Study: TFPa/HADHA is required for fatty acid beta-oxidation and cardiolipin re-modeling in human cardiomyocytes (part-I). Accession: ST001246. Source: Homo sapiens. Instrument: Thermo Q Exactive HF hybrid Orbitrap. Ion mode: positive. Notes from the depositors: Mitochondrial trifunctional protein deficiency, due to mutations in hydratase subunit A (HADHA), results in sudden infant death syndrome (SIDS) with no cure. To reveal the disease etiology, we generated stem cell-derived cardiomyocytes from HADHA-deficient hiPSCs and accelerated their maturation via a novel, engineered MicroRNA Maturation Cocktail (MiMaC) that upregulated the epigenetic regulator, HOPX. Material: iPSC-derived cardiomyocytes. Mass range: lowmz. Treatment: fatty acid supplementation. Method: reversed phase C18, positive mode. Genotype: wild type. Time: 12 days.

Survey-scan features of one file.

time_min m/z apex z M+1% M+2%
10.45 883.795 1.7e5 - - -
10.45 724.609 1.7e5 - - -
10.46 130.163 3.1e5 - - -
10.46 214.071 3.1e5 - - -
10.48 135.084 5.8e5 - - -
10.48 269.226 2.7e5 - - -
10.48 856.776 2.1e5 1 65 -
10.48 130.153 2.0e5 - - -
10.48 981.788 1.1e6 1 56 -
10.48 132.138 9.1e5 - - -
10.48 129.102 6.1e5 - - -
10.48 480.396 2.8e5 - - -
10.48 750.558 2.3e5 - - -
10.48 882.791 2.3e5 - - -
10.48 1046.911 2.3e5 1 69 -
10.48 194.118 2.0e5 - - -
10.48 192.074 1.8e5 - - -
10.49 810.755 3.8e5 1 50 -
10.49 990.733 2.1e5 - - -
10.50 166.098 2.2e5 - - -
10.52 836.770 6.1e5 1 61 13
10.53 130.153 2.2e5 - - -
10.53 132.166 1.7e5 - - -
10.55 863.789 3.1e5 - - -
10.56 710.701 4.3e5 1 49 -
10.56 304.209 2.7e5 - - -
10.56 859.793 2.6e5 - - -
10.56 214.955 2.6e5 - - -
10.57 1010.911 1.5e6 1 65 34
10.57 1022.911 1.5e6 1 61 24
10.57 947.746 7.7e5 1 58 22
10.57 1036.927 7.5e5 1 90 35
10.57 888.801 5.6e5 1 46 -
10.57 982.878 5.6e5 1 48 -
10.57 862.786 5.0e5 - - -
10.57 981.863 4.4e5 - - -
10.57 973.762 4.1e5 1 76 -
10.57 231.700 3.9e5 2 19 -
10.57 1008.894 3.0e5 1 69 -
10.57 989.730 2.8e5 - - -
10.57 238.204 2.7e5 - - -
10.57 210.084 2.6e5 - - -
10.57 968.860 2.4e5 1 94 -
10.57 231.951 2.1e5 - - -
10.57 231.707 2.0e5 - - -
10.57 991.733 1.8e5 - - -
10.57 999.764 1.7e5 - - -
10.58 832.775 2.7e5 1 64 -
10.58 1015.747 1.7e5 - - -
10.59 158.096 1.8e5 - - -
10.59 214.102 1.0e6 - - -
10.59 130.165 3.3e5 - - -
10.59 214.146 1.8e5 - - -
10.61 325.220 3.1e5 - - -
10.61 983.803 1.1e6 1 73 -
10.61 323.197 4.5e5 1 32 -
10.61 226.951 4.4e5 - - -
10.61 227.206 2.4e5 - - -
10.61 435.322 2.1e5 1 30 -
10.62 210.058 2.1e5 - - -
10.63 413.266 1.6e6 1 29 -
10.63 338.233 5.1e5 1 27 -
10.63 216.923 4.2e5 - - -
10.63 279.177 3.1e5 - - -
10.63 579.293 2.3e5 - - -
10.63 1048.927 2.2e5 - - -
10.63 218.920 1.7e5 - - -
10.64 980.856 1.5e6 - - -
10.64 971.883 9.0e5 - - -
10.64 947.745 5.6e5 - - -
10.64 913.762 4.7e5 - - -
10.64 436.342 3.6e5 - - -
10.64 279.145 3.6e5 - - -
10.64 317.115 3.1e5 - - -
10.64 353.252 3.0e5 - - -
10.64 1049.929 2.6e5 - - -
10.64 415.211 2.6e5 - - -
10.64 881.880 2.2e5 - - -
10.64 371.316 2.2e5 - - -
10.64 1009.818 1.9e5 - - -
10.64 942.842 1.9e5 - - -
10.64 382.286 1.8e5 - - -
10.64 908.764 1.8e5 - - -
10.64 1062.942 1.8e5 - - -
10.65 130.153 2.3e5 - - -
10.65 196.159 1.9e5 - - -
10.65 213.232 1.8e5 - - -
10.66 984.894 8.5e5 - - -
10.66 983.883 2.9e5 - - -
10.66 934.780 2.2e5 - - -
10.66 861.731 2.2e5 1 70 -
10.66 857.783 4.5e5 - - -
10.66 948.749 3.5e5 - - -
10.66 231.700 3.2e5 - - -
10.66 989.730 2.6e5 1 98 -
10.66 914.765 2.5e5 - - -
10.66 213.191 2.4e5 - - -
10.66 231.951 2.1e5 - - -
10.66 132.166 2.0e5 - - -
10.66 225.196 1.9e5 - - -
10.66 231.707 1.9e5 - - -
10.67 214.080 1.5e6 - - -
10.67 887.746 4.3e5 1 48 -
10.67 194.118 2.6e5 - - -
10.67 198.177 2.4e5 - - -
10.67 214.952 2.4e5 - - -
10.67 915.820 1.9e5 - - -
10.68 882.794 1.7e6 1 85 -
10.68 132.138 1.1e6 - - -
10.68 142.004 2.9e5 - - -
10.69 908.807 1.4e6 1 72 -
10.69 858.788 3.7e5 - - -
10.69 914.817 3.5e5 - - -
10.69 625.520 2.1e5 - - -
10.70 551.503 2.0e6 - - -
10.70 830.729 1.8e6 1 34 -
10.70 908.862 1.7e6 1 72 20
10.70 1005.867 1.6e6 - - -
10.70 906.847 1.6e6 1 55 -
10.70 212.699 1.4e6 2 15 -
10.70 212.943 1.2e6 - - -
10.70 212.950 8.3e5 - - -
10.70 871.715 7.0e5 1 65 -
10.70 206.189 6.8e5 - - -
10.70 881.831 5.1e5 - - -
10.70 206.195 4.3e5 - - -
10.70 913.700 4.2e5 - - -
10.70 206.440 3.4e5 - - -
10.70 935.826 3.2e5 - - -
10.70 371.240 1.7e5 - - -
10.71 304.212 5.2e5 - - -
10.71 891.813 4.1e5 - - -
10.71 206.445 2.0e5 - - -
10.71 160.023 5.6e5 - - -
10.71 233.112 4.5e5 - - -
10.71 214.074 4.5e5 - - -
10.71 940.832 3.6e5 1 43 -
10.72 219.196 1.9e6 - - -
10.72 552.507 8.5e5 - - -
10.72 892.830 7.2e5 1 27 -
10.72 918.844 5.1e5 - - -
10.72 219.704 2.1e5 - - -
10.73 350.254 3.5e5 - - -
10.74 897.731 7.5e5 1 61 -
10.74 604.538 3.4e5 - - -
10.74 219.447 1.2e6 - - -
10.74 219.203 1.1e6 - - -
10.74 219.454 6.2e5 - - -
10.74 304.207 5.1e5 - - -
10.74 219.698 3.9e5 - - -
10.74 919.851 3.5e5 - - -
10.76 876.701 1.2e6 - - -
10.76 932.862 1.1e6 1 72 -
10.76 603.535 7.1e5 - - -
10.76 225.958 4.2e5 - - -
10.76 532.440 3.1e5 - - -
10.76 153.139 2.8e5 - - -
10.76 1004.863 2.0e6 - - -
10.76 225.700 1.2e6 2 15 -
10.76 225.951 7.6e5 - - -
10.76 1006.870 7.4e5 - - -
10.76 694.650 6.5e5 1 60 -
10.76 225.707 6.4e5 - - -
10.76 988.918 5.4e5 - - -
10.76 1030.879 5.4e5 1 82 -
10.76 917.828 4.4e5 - - -
10.76 939.715 4.0e5 1 80 -
10.76 915.777 3.2e5 - - -
10.76 194.117 3.2e5 - - -
10.77 151.027 3.1e5 - - -
10.78 724.718 5.8e5 1 37 -
10.78 910.823 1.8e6 1 67 22
10.78 885.811 1.2e6 1 36 -
10.78 958.878 7.2e5 1 59 -
10.78 923.746 7.0e5 1 50 -
10.78 944.862 4.4e5 1 71 -
10.78 965.731 3.5e5 1 94 -
10.78 1009.820 2.4e5 - - -
10.81 884.807 1.6e6 - - -
10.81 832.775 6.6e5 1 48 -
10.81 130.153 2.4e5 - - -
10.81 837.731 2.1e5 - - -
10.81 992.750 1.9e5 - - -
10.81 601.519 1.9e5 - - -
10.81 916.781 1.7e5 - - -
10.81 889.762 3.9e5 - - -
10.82 858.791 1.7e6 1 55 -
10.82 279.152 6.9e5 - - -
10.83 863.747 4.1e5 1 71 -
10.83 983.804 2.6e5 1 75 -
10.83 936.838 2.1e5 - - -
10.84 213.231 2.5e5 - - -
10.84 301.194 2.4e5 - - -
10.84 214.148 1.9e5 - - -
10.85 725.621 1.8e5 - - -
10.86 998.911 1.3e6 1 73 28
10.86 1012.927 9.9e5 1 63 23
10.86 720.666 5.9e5 1 43 -
10.86 949.762 3.6e5 - - -
10.86 984.896 3.4e5 1 64 -
